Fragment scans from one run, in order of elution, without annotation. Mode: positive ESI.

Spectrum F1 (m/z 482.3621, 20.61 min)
# m/z	height
480.284	100
103.049	70
418.229	52
147.088	47
287.095	46
463.164	42
365.088	41
105.027	40
425.111	40
275.197	38
273.220	37
342.152	37
424.351	37
466.291	37
269.059	36
325.188	36
182.973	35
306.191	35
352.091	35
455.314	35
117.093	34
346.216	33

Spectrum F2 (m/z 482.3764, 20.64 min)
# m/z	height
480.315	100
465.345	87
462.315	43
267.147	33
299.137	33
480.448	32
105.061	30
436.269	30
278.124	30
97.074	28
118.066	28
99.086	28
288.067	27
419.258	27
401.298	26
480.120	26
286.144	26
318.071	26
162.057	25
346.114	25
354.131	25
372.265	25

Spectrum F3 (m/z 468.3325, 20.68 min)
# m/z	height
327.233	100
328.228	31
466.293	29
345.249	27
107.079	13
346.244	11
433.346	8
363.251	6
105.075	5
435.066	5
130.040	5
334.116	5
280.027	5
447.230	5
337.213	5
291.101	4
453.303	4
417.085	4
450.160	4
253.199	4
147.097	4
159.117	4

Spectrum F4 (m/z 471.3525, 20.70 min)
# m/z	height
471.353	100
328.227	7
327.226	6
469.347	6
148.093	5
329.234	5
345.243	4
333.165	4
456.318	4
144.082	3
147.092	3
324.323	3
103.067	3
371.182	3
317.205	3
334.184	3
346.249	3
358.163	3
279.123	3
305.115	3
273.150	3
422.269	3

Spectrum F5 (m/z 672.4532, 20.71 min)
# m/z	height
657.476	100
672.444	54
117.087	31
349.243	29
465.352	20
291.229	18
292.234	18
407.306	17
309.227	17
658.486	16
270.050	15
350.261	15
274.180	15
310.133	15
655.414	14
599.435	13
329.203	13
175.127	11
429.242	11
657.729	11
322.068	10
596.147	10

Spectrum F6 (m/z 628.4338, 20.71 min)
# m/z	height
375.310	100
430.232	72
354.013	67
626.352	67
613.409	66
105.065	61
258.271	61
402.211	56
511.165	55
316.110	54
496.225	54
318.143	53
385.226	52
130.051	51
261.107	51
595.367	48
331.236	47
279.264	46
330.161	46
351.252	46
281.143	45
524.400	45

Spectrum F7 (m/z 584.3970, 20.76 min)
# m/z	height
584.401	100
120.078	37
103.037	34
81.063	33
415.217	32
286.058	31
121.023	30
144.047	30
111.096	28
499.181	28
582.335	28
331.221	27
564.278	27
391.176	26
270.027	26
304.177	25
465.187	25
527.978	25
115.092	25
285.023	25
380.179	25
388.258	25

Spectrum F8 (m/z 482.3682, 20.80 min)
# m/z	height
451.090	100
465.344	42
377.034	28
117.088	24
480.327	16
333.038	16
436.085	15
115.076	15
157.131	14
361.046	14
453.098	14
379.037	12
452.092	12
291.211	10
349.038	8
362.048	8
378.027	8
277.030	7
99.079	7
413.489	7
321.040	7
480.780	7

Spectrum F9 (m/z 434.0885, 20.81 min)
# m/z	height
377.066	100
305.047	72
406.097	54
334.049	33
379.069	30
349.068	26
306.057	25
333.037	24
407.100	13
289.041	11
380.066	10
307.047	10
277.057	9
350.069	9
408.092	9
399.303	9
316.079	8
417.083	8
391.089	8
290.072	8
336.049	7
335.056	7

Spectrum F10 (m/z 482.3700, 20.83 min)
# m/z	height
451.094	100
465.344	96
157.122	73
436.072	47
115.082	46
277.041	30
361.033	22
99.078	22
309.216	20
480.292	20
392.173	20
407.289	19
453.091	18
97.057	17
377.024	17
247.079	17
316.080	17
339.047	16
351.046	16
289.076	16
321.051	15
305.086	15

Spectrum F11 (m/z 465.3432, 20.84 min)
# m/z	height
436.065	100
378.036	56
377.023	45
305.047	40
277.051	39
270.064	33
450.088	33
397.311	32
258.098	30
361.046	28
446.277	28
319.211	25
134.064	25
365.071	25
293.051	24
463.312	24
263.089	23
320.184	23
434.297	23
129.056	22
306.172	22
430.279	22

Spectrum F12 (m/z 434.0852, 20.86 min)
# m/z	height
377.070	100
334.053	38
406.097	33
305.056	26
290.057	24
351.069	24
419.227	23
289.050	21
333.043	21
379.079	21
378.073	20
307.056	19
408.093	19
105.065	17
335.058	17
420.254	16
291.174	15
346.047	14
388.239	14
336.041	13
407.105	13
309.045	12

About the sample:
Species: Bacteria (unidentified marine isolate)
Instrument: micrOTOF-Q II
Medium: A1 liquid medium
Extract: ethyl acetate
Material: bacterial culture extract
Method: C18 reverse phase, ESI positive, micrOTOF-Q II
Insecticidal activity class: C
Dataset: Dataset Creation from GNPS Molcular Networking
